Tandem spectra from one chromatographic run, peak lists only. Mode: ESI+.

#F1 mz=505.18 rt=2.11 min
mz	Rel. Int.
487.1844	1000
486.2284	658
391.1861	371
331.2092	280
488.0871	269
376.0526	267
469.2289	224
332.2803	215
459.1274	209
375.2500	208
460.2169	208
496.0060	191
417.2718	170
349.0683	153
389.2759	143
461.2188	143
449.4063	132
444.9516	122
357.2410	122
244.1281	119
385.1277	119
392.0334	111
419.2689	111
355.2015	108
403.2843	108
474.5215	108
468.2661	107
365.1286	100

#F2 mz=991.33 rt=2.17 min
mz	Rel. Int.
972.2389	1000
973.1616	865
946.5885	383
911.2957	341
828.9407	251
974.2247	241
961.8390	228
830.3759	227
649.1742	212
954.4380	187
931.2715	183
681.2233	172
871.0691	172
908.8099	169
932.2313	164
863.8997	156
933.1729	150
810.4868	144
876.6512	141
955.1763	139
952.0109	134
846.2137	131
750.3336	128
968.3361	123
920.2777	111
924.1421	109
749.1031	106
738.6407	101

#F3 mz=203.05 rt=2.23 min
mz	Rel. Int.
184.9248	1000
157.0764	613
85.9495	608
132.0458	606
193.9049	553
142.9529	215
129.0939	184
116.0405	181
69.9617	113
174.9806	99
186.1006	53
145.1830	52
87.9464	46
130.1258	46
158.0491	44
173.2022	33
116.9268	30
171.1755	28
115.0312	24
112.9579	23
140.0945	21
133.0166	18
105.1065	18
88.9510	17
84.9312	17
131.0100	15

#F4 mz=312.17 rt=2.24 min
mz	Rel. Int.
294.0405	1000
302.8816	404
266.0634	337
295.2108	205
284.1455	158
267.0909	129
215.2179	128
268.0014	115
212.9197	111
175.1298	103
155.9011	102
288.2602	90
277.1565	86
238.2555	86
241.1334	82
251.2270	80
239.9038	79
276.1569	77
212.0102	77
265.0635	75
254.0627	72
252.2074	70
264.3016	69
177.0009	69
269.1175	65
183.1427	60
178.0641	59
248.1342	55

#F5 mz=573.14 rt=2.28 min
mz	Rel. Int.
554.2227	1000
555.2136	790
346.1701	192
528.2345	190
563.3775	185
536.3200	136
456.9955	134
444.1155	123
556.3628	101
452.7839	98
443.1774	96
426.3394	90
459.4105	78
513.1470	75
425.1159	72
512.2956	69
442.2590	68
529.2910	64
411.2014	64
537.2289	61
226.1910	57
439.3744	56
410.1345	54
485.2397	53
461.0793	52
472.1688	52
441.3141	51
329.0494	51

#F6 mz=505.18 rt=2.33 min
mz	Rel. Int.
487.2086	1000
486.2386	360
488.1954	271
496.3151	268
469.1430	234
331.0888	212
391.2302	212
461.2100	208
460.4373	164
417.1732	153
283.0295	140
385.3456	135
332.2431	125
276.1722	105
373.2297	97
357.2269	97
415.1154	96
389.4015	93
445.1374	92
393.0060	92
447.3590	91
459.1693	81
419.2226	81
272.3084	80
349.2015	78
365.1362	78
377.1465	78
414.2099	77

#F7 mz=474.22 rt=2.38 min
mz	Rel. Int.
456.1798	1000
455.2232	599
245.0408	352
457.2505	257
357.1318	257
465.4243	207
360.0843	168
438.1834	149
262.0630	144
343.1051	142
263.1842	131
244.1024	130
327.2188	121
345.1427	117
246.1428	115
359.1069	100
361.1211	98
429.2423	95
229.0726	93
411.2756	92
341.1307	91
439.2391	87
430.2004	85
342.1274	82
326.1326	76
437.1814	70
228.0500	63
451.9886	62

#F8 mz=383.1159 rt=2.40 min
mz	Rel. Int.
252.1043	1000
365.9955	684
375.3965	173
340.1707	168
367.1599	152
338.0217	137
251.0395	116
156.0251	115
271.1649	91
237.1072	89
255.1588	66
327.1981	66
356.2331	65
253.0564	62
339.3622	59
269.2193	59
313.0462	55
348.1725	55
293.8224	52
324.2537	47
312.0174	46
270.0053	45
360.9828	44
298.1065	43
264.1510	42
285.0262	42
265.1962	41
362.0385	40

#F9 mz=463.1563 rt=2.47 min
mz	Rel. Int.
445.1495	1000
446.1459	560
454.4958	363
317.1234	235
419.1921	194
447.2375	152
147.0419	146
354.2206	142
349.2163	141
455.3397	132
403.0845	116
428.2380	115
305.1550	106
427.1336	106
301.1846	103
375.1102	95
263.1082	92
302.1791	81
420.2344	79
316.1224	77
334.1047	73
344.1318	72
331.2352	71
348.2661	70
249.0649	68
374.0370	65
350.1550	65
353.1924	63

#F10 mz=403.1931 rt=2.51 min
mz	Rel. Int.
386.1953	1000
387.1189	414
135.9497	300
385.3569	260
395.3440	224
290.1160	159
288.1444	153
272.1176	152
276.0916	147
258.1015	139
368.2270	127
360.1541	125
175.0526	112
128.9899	108
270.1335	106
344.1422	101
291.1687	98
289.1146	97
157.0228	89
275.1343	89
257.0669	87
369.1381	82
271.1644	81
256.1295	69
273.0733	68
304.2052	65
346.0672	65
285.1414	62

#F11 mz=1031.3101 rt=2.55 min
mz	Rel. Int.
970.0825	1000
868.1882	430
971.1547	329
1012.2189	233
706.1306	145
850.2089	122
869.2845	121
1013.3386	90
705.1184	81
867.1755	79
851.2764	52
527.2401	41
707.1677	38
911.3743	37
972.3077	37
688.2393	33
910.1511	32
849.3031	27
808.1730	18
544.1527	17
691.1810	16
689.3248	16
687.3053	16
834.2648	15
870.2190	13
940.3121	13
798.3798	12
542.9261	12

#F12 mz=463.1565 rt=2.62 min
mz	Rel. Int.
445.1480	1000
446.1259	486
454.4480	337
317.0332	201
419.2386	178
455.4335	157
146.9991	156
354.1755	122
447.1745	122
349.2779	120
301.0337	104
427.2046	97
305.1617	92
403.0977	92
428.1569	87
420.1649	80
404.1022	75
263.1202	74
302.1363	72
279.1950	69
334.1458	69
353.2890	68
344.1418	67
418.3644	67
432.9390	65
402.3854	64
316.0769	63
375.2339	63

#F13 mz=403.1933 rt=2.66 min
mz	Rel. Int.
386.1895	1000
385.3173	335
387.1796	286
395.3047	260
136.0035	253
290.1339	190
288.2190	188
276.0956	140
175.0937	132
258.0535	125
270.1393	123
272.1156	115
368.1804	113
344.0953	102
129.0772	102
291.0767	86
360.1863	79
242.0743	75
289.2002	71
256.1317	68
273.0457	68
157.1202	67
275.1102	67
369.1359	66
240.0814	66
304.1942	64
367.3332	59
274.1367	57

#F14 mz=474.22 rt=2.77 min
mz	Rel. Int.
456.1838	1000
455.2039	609
245.0513	327
357.1317	310
464.5081	302
457.1550	262
465.4125	182
360.0124	168
343.2612	139
438.2345	137
244.0993	135
263.0763	130
262.0854	124
246.1505	110
345.2011	106
327.1755	100
429.2108	100
342.3045	92
411.2632	89
341.0962	89
229.0992	85
361.2512	76
439.1993	72
430.2318	70
325.0636	67
451.4330	66
359.0594	62
247.0775	60

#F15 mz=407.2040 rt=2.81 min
mz	Rel. Int.
390.0738	1000
398.8152	543
372.0883	202
391.0569	122
324.1760	120
279.1126	84
129.0587	78
364.1153	75
349.3010	74
246.1519	72
213.1600	72
354.1625	67
242.2238	66
350.2758	66
261.0400	64
348.0886	63
362.2600	58
399.6924	55
288.1925	51
344.0630	46
280.0824	45
294.1880	44
319.3894	43
214.1592	38
351.1665	37
276.1047	37
318.0674	36
245.0877	35

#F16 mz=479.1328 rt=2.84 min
mz	Rel. Int.
460.1874	1000
461.1747	906
469.5501	435
419.1497	386
435.2507	295
305.1529	276
317.1678	198
350.1741	175
263.1153	168
393.2019	165
470.2358	159
462.1692	154
434.1908	151
442.2298	146
418.3141	115
443.1736	111
299.0867	108
364.1365	107
412.1711	98
349.1859	96
366.1324	95
264.0948	95
297.8867	94
359.0632	91
365.1198	85
389.0483	82
470.9133	79
420.3062	78

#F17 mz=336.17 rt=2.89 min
mz	Rel. Int.
318.1225	1000
327.3292	648
277.1189	504
319.1282	317
290.1597	235
204.0237	201
292.1725	132
276.0020	130
308.0635	124
278.8992	104
300.0173	98
264.0342	97
245.9740	93
279.8220	85
291.2635	85
262.0337	81
304.2219	80
330.0529	79
306.2296	77
274.0763	73
275.2938	71
165.9962	70
129.1208	67
237.0726	65
329.3854	64
154.9297	63
255.1117	61
261.0746	59

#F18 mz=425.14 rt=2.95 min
mz	Rel. Int.
407.1495	1000
406.1699	700
415.3932	532
365.0934	425
416.3885	243
296.1306	203
344.0846	198
312.2475	192
389.1316	189
408.2178	180
277.0742	163
215.1077	157
367.0199	148
262.1732	142
263.0897	129
381.1297	127
388.1347	117
294.1279	115
295.0565	112
326.1926	107
380.2300	99
379.3509	99
211.0331	92
129.0421	89
244.1305	89
243.1970	84
364.3997	82
278.0758	81

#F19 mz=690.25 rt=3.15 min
mz	Rel. Int.
527.1803	1000
509.1722	838
629.1862	725
528.1704	324
347.1269	291
365.1353	272
510.1811	267
630.2632	267
671.1329	134
672.1412	59
366.1361	53
348.1344	51
467.1590	38
569.1484	34
599.1818	24
305.1013	18
468.2658	11
570.1979	11

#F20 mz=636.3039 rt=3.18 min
mz	Rel. Int.
617.2712	1000
463.3241	692
618.2649	627
591.4033	451
506.2263	270
472.3087	240
626.5771	233
619.2804	193
592.2673	193
599.3262	187
507.2188	178
393.3346	166
521.3582	157
499.9893	141
560.6467	138
419.0694	131
573.3967	129
464.3860	127
627.5541	122
324.9134	120
600.2910	108
504.2998	104
577.2074	101
481.3633	98
473.2411	94
489.2606	93
470.1338	91
605.3756	90

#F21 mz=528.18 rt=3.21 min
mz	Rel. Int.
347.1667	1000
365.1376	912
467.1182	459
509.1007	186
366.1068	113
348.1997	107
468.1133	104
510.2037	47
185.0788	26
305.1143	23
203.0151	21
407.1031	20
437.1483	17

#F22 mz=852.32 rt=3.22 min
mz	Rel. Int.
791.1898	1000
689.2040	950
671.1671	644
527.1808	641
509.1489	475
792.1711	326
690.1930	278
672.1740	170
347.0865	130
528.2112	120
833.2238	119
510.1823	94
365.1069	60
731.1965	57
467.1475	49
629.2121	48
834.2150	40
793.2579	35
761.2063	23
691.1275	21
348.2070	19
732.2433	18
630.2107	15
673.2365	12

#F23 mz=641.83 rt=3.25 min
mz	Rel. Int.
623.1789	1000
624.2710	482
521.0191	475
479.0452	358
597.2052	347
583.3589	345
580.9342	344
461.1283	245
526.3855	232
632.0177	210
595.3217	171
494.2579	161
522.2030	147
358.9545	146
509.2643	143
525.3751	142
423.2878	131
596.3677	126
598.4893	124
581.7826	116
513.3268	112
419.0888	108
611.3230	103
495.4396	98
551.3243	94
317.3322	92
570.3182	92
527.2736	89

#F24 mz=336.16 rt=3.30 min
mz	Rel. Int.
318.0940	1000
327.0009	398
319.1430	276
277.1025	242
290.1201	188
292.1937	170
204.1401	120
272.0517	107
276.0657	105
300.2918	95
308.0919	90
327.7509	84
305.8950	83
291.1542	63
330.1848	53
129.0562	52
246.1058	49
262.1046	48
274.1788	46
304.1715	44
237.0722	43
231.1435	43
265.1524	41
264.0399	40
205.0055	39
222.0903	38
166.1300	38
220.9729	37

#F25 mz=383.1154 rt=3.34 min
mz	Rel. Int.
252.1221	1000
366.1375	765
374.8282	719
272.3287	397
340.2146	264
365.2664	236
367.0977	198
338.0084	179
339.2008	128
237.1537	127
270.0615	112
155.8181	100
327.0266	85
348.2376	82
324.1710	81
377.7156	81
255.1086	77
271.1102	76
285.0224	75
268.2712	68
319.3640	68
269.1323	65
284.1339	64
356.0693	61
322.2969	59
294.0671	56
229.0587	55
332.8855	54

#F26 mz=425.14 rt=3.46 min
mz	Rel. Int.
407.1465	1000
406.2088	621
415.4729	575
365.0992	293
416.3527	251
343.9745	238
408.1866	168
296.0935	159
263.0285	147
277.1348	128
381.1035	124
295.0646	124
367.3423	123
389.1483	122
262.0601	116
310.1887	102
380.1467	99
278.0476	93
294.1677	91
379.0677	90
388.1586	89
312.2169	85
244.0705	79
403.0011	77
378.1679	68
335.1360	68
297.0996	64
311.1762	63

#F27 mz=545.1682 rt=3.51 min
mz	Rel. Int.
528.2488	1000
527.2449	472
507.2897	403
529.2880	313
375.3445	301
537.4141	252
457.2946	186
536.4348	160
417.2550	153
399.1942	148
400.1333	144
382.2589	123
509.2502	120
501.3528	108
415.1811	107
502.2907	104
511.2612	101
486.1469	97
398.1956	97
433.2523	97
413.3435	96
416.1898	96
510.2071	96
414.2317	90
419.2909	88
434.7768	85
458.3881	84
432.2279	83

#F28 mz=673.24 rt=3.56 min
mz	Rel. Int.
510.1319	1000
509.1452	442
348.0882	255
347.0539	243
511.1674	201
654.2383	149
655.2505	101
349.1863	59
636.3394	58
656.2888	53
493.2083	37
628.3777	35
508.1479	35
612.1843	34
331.1067	30
635.3578	30
613.2740	29
492.3290	24
526.2843	23
512.2375	22
642.0689	21
552.9843	21
541.3297	21
584.1252	20
330.0476	18
559.1194	18
551.9316	18
557.3154	18

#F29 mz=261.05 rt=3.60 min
mz	Rel. Int.
128.9618	1000
243.0613	712
148.0068	443
242.0911	273
244.0706	245
146.9654	207
83.9874	170
129.9913	141
85.9920	111
201.0865	50
197.0812	49
226.1407	48
215.1273	40
131.9923	37
225.1701	34
219.0970	29
84.9894	18
233.0504	17
214.2189	16
188.1661	13
217.1742	12
218.1743	12
198.0292	12
100.9267	11

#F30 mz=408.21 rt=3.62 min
mz	Rel. Int.
390.1277	1000
399.3352	320
372.1057	244
389.3224	215
391.0997	169
324.1981	135
348.0555	122
279.0558	122
213.0309	109
349.1864	106
129.0220	96
246.0764	92
364.0764	88
354.1936	87
261.0366	84
242.1615	84
280.1337	78
294.1481	66
363.1243	65
276.1621	65
350.1443	63
362.1203	56
310.1734	48
385.3561	48
243.1419	48
317.9221	46
288.0956	46
277.0511	45

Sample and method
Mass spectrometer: LTQ FT
Sample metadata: run type: medium control; extract: acetonitrile:water
Study: Peanut Pathogen Interactions
